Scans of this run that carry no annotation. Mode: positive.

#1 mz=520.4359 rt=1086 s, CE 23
89.083 (971) 108.058 (999) 322.770 (935) 379.237 (896) 437.953 (829)

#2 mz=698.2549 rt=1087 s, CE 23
74.022 (170) 99.955 (213) 102.128 (999) 139.841 (178) 185.188 (154) 204.003 (161) 221.085 (465) 225.043 (220) 239.095 (411) 295.103 (402) 369.123 (489) 436.832 (169) 509.457 (245) 537.486 (241) 546.239 (179)

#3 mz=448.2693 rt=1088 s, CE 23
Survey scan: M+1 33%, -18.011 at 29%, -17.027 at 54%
65.006 (587) 202.066 (999) 430.072 (570)

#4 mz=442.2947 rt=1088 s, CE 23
59.963 (201) 63.942 (216) 202.089 (416) 339.664 (252) 442.300 (999)

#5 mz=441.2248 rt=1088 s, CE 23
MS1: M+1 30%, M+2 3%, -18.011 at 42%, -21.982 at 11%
441.191 (50) 441.224 (999) 441.297 (49)

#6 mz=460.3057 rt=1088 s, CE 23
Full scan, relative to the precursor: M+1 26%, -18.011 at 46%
82.945 (999) 113.987 (591) 129.930 (625) 156.912 (719) 171.920 (627) 300.031 (708) 326.829 (664) 423.331 (649) 424.088 (649) 460.306 (907)

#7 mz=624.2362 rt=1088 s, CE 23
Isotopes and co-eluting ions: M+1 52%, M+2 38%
80.073 (473) 106.129 (510) 144.041 (571) 162.997 (474) 218.865 (427) 295.103 (999) 305.763 (392) 308.738 (429) 315.143 (424) 353.117 (490) 545.380 (439)

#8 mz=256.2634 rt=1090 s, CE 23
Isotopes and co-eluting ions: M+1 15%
256.185 (10) 256.263 (999)

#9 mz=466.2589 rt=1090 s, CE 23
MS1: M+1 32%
50.943 (390) 63.055 (497) 84.097 (400) 99.024 (424) 106.003 (533) 107.967 (999) 150.090 (422) 377.924 (410) 381.168 (911) 427.220 (420)

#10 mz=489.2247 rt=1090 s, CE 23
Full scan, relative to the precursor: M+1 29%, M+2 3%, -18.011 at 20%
60.922 (6) 67.979 (5) 116.958 (7) 202.066 (11) 253.772 (6) 316.779 (5) 377.188 (7) 417.980 (5) 433.250 (13) 489.224 (999)

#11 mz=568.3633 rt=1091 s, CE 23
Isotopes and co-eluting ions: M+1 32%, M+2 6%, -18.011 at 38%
101.974 (245) 209.890 (187) 324.903 (201) 388.363 (203) 483.274 (999)

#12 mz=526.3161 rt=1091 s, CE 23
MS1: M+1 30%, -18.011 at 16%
133.086 (133) 177.112 (87) 327.202 (213) 348.904 (83) 441.225 (999)

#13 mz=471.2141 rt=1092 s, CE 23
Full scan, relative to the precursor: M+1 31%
91.890 (21) 100.897 (22) 151.053 (19) 281.719 (21) 471.214 (999)

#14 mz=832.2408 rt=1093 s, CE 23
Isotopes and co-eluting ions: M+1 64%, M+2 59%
93.097 (55) 170.990 (64) 221.085 (129) 239.096 (183) 281.050 (108) 295.104 (78) 299.062 (310) 355.070 (999) 359.029 (62) 393.842 (57) 415.037 (191) 429.089 (189) 445.837 (62) 503.110 (120)

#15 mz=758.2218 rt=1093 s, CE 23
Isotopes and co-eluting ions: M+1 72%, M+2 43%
149.045 (127) 167.055 (106) 221.085 (121) 225.043 (114) 239.095 (208) 245.068 (42) 281.051 (373) 295.103 (112) 297.853 (40) 299.062 (999) 304.023 (50) 313.114 (59) 341.019 (117) 355.070 (487) 359.028 (341) 415.037 (427) 429.089 (595) 503.108 (665) 758.218 (76)

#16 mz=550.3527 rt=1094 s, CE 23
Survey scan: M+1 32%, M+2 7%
70.630 (876) 116.694 (999) 176.470 (732) 229.362 (856) 242.475 (750)

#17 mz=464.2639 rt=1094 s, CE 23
61.963 (826) 65.088 (850) 66.083 (999) 213.992 (894) 215.250 (812) 327.088 (882)

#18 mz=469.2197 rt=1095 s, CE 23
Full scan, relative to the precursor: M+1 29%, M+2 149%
77.094 (22) 103.024 (20) 109.058 (27) 128.123 (22) 130.990 (21) 191.053 (23) 286.875 (23) 448.687 (25) 469.220 (999)

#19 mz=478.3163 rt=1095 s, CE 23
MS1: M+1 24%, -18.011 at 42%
83.039 (499) 98.094 (524) 137.942 (460) 167.798 (558) 183.131 (539) 202.066 (770) 202.089 (999) 235.234 (518)

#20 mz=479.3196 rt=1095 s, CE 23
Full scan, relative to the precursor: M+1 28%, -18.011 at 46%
95.884 (931) 176.987 (999) 317.675 (969) 336.038 (909)

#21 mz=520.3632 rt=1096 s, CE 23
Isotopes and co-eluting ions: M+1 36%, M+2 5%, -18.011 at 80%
96.886 (999) 99.910 (959) 107.889 (882) 411.780 (980)

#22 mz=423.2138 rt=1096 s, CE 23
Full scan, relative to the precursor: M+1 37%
62.033 (9) 89.060 (15) 103.854 (9) 133.086 (9) 189.961 (8) 290.913 (8) 416.037 (9) 423.214 (999)

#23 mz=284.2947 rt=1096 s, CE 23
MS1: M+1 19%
284.295 (999)

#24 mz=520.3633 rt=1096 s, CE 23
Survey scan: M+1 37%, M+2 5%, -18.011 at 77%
209.910 (915) 274.025 (972) 293.091 (966) 393.478 (999) 469.750 (896)

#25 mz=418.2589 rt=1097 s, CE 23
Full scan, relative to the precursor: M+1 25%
52.917 (821) 104.018 (999) 418.256 (943)

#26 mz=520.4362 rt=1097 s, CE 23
110.948 (999) 117.159 (945) 193.190 (892) 395.126 (894) 397.898 (868)

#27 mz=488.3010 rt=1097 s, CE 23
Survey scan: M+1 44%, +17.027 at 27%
90.931 (907) 144.129 (995) 159.814 (945) 220.816 (873) 230.738 (890) 232.861 (931) 297.292 (863) 362.445 (991) 370.976 (869) 376.205 (860) 477.397 (999)

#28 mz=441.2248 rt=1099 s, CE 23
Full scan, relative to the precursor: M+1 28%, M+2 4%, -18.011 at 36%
441.225 (999) 441.297 (57)

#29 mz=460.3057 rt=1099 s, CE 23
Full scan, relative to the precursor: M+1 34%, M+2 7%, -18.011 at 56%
68.880 (797) 82.945 (738) 102.966 (771) 194.978 (743) 274.698 (781) 333.707 (725) 460.304 (999)

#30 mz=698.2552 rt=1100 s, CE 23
102.128 (999) 221.084 (357) 238.046 (146) 239.095 (377) 250.283 (168) 255.923 (201) 295.103 (300) 322.726 (157) 369.122 (335) 397.331 (324) 403.910 (167) 481.425 (255) 509.457 (264) 537.486 (303) 693.755 (152)

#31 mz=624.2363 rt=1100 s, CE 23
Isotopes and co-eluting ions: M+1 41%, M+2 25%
68.026 (577) 202.066 (999) 495.015 (613) 574.736 (646)

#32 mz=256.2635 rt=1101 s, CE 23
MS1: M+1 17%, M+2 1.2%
256.185 (9) 256.263 (999)

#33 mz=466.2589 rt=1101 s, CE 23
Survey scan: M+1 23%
70.878 (511) 107.967 (707) 109.954 (546) 122.890 (494) 162.966 (457) 202.089 (835) 283.767 (539) 381.167 (999)

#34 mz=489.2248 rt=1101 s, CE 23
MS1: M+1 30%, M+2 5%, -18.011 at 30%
108.050 (5) 139.840 (5) 142.136 (6) 152.177 (5) 158.856 (5) 195.116 (6) 249.144 (7) 354.751 (6) 377.186 (10) 433.251 (11) 489.225 (999)

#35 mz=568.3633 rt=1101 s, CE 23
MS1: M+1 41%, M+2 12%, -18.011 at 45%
73.066 (150) 85.027 (177) 105.094 (136) 121.940 (148) 189.812 (154) 198.015 (144) 483.271 (999)

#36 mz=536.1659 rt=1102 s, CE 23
241.867 (338) 281.051 (354) 299.062 (999) 320.367 (291) 503.109 (489)

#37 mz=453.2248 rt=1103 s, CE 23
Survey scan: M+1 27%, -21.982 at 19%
57.070 (41) 71.085 (45) 74.005 (25) 81.070 (65) 95.085 (30) 99.081 (30) 127.112 (58) 155.143 (50) 183.174 (62) 207.907 (25) 318.892 (29) 423.053 (22) 446.288 (30) 453.224 (999)

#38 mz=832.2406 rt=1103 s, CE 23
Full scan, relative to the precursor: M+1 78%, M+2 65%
221.085 (154) 224.876 (61) 239.095 (144) 281.052 (139) 295.680 (63) 299.061 (343) 355.070 (999) 359.029 (92) 415.037 (236) 429.087 (165) 474.137 (66) 497.545 (58) 588.255 (71)

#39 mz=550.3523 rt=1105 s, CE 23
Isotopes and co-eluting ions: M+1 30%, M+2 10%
67.983 (749) 68.952 (921) 109.061 (731) 133.943 (999) 138.111 (843) 278.828 (815)

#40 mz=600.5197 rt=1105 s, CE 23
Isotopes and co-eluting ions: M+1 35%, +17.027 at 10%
63.456 (747) 64.978 (745) 69.453 (646) 69.845 (695) 96.292 (711) 98.826 (640) 415.253 (999) 415.798 (678)

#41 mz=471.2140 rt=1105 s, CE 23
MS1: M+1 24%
72.001 (23) 202.066 (55) 471.214 (999)

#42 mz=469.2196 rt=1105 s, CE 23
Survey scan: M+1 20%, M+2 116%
50.936 (25) 107.998 (22) 157.834 (22) 225.921 (27) 229.810 (23) 234.086 (24) 268.203 (25) 344.126 (21) 469.219 (999)

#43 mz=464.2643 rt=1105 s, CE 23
61.978 (999) 78.012 (884) 79.939 (890) 196.796 (875) 332.933 (874) 377.002 (977)

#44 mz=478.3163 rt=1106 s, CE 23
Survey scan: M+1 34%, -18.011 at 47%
89.955 (871) 237.903 (999) 394.712 (887) 451.015 (926)

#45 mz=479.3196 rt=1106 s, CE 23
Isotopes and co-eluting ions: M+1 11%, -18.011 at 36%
56.008 (963) 76.938 (968) 83.076 (910) 167.910 (866) 328.283 (999)

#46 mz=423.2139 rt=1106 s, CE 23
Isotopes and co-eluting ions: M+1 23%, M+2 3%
89.060 (23) 127.109 (8) 133.086 (17) 159.853 (8) 212.831 (9) 234.762 (9) 410.685 (8) 423.214 (999)

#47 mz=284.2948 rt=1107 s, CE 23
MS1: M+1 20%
284.295 (999)

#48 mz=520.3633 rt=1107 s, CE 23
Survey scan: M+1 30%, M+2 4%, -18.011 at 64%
85.105 (865) 201.089 (893) 316.190 (999)

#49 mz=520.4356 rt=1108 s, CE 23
60.913 (767) 88.073 (819) 180.873 (726) 190.141 (941) 338.882 (999) 503.056 (963)

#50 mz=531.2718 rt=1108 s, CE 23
125.847 (25) 166.826 (26) 313.948 (25) 336.213 (26) 369.301 (38) 478.120 (30) 531.272 (999)

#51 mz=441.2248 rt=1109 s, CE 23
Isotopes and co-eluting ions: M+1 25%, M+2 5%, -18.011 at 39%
441.191 (50) 441.224 (999) 441.298 (56)

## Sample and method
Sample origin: Homo sapiens
MS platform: Thermo Orbitrap Exploris 240
Study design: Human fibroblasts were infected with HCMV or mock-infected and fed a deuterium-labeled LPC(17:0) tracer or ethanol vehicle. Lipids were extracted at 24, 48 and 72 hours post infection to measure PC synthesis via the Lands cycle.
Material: cultured fibroblast cells
Time: 72 hours post infection
Treatment: HCMV infection (TB40/E-GFP)
Strain: HFF-hTERT fibroblasts
This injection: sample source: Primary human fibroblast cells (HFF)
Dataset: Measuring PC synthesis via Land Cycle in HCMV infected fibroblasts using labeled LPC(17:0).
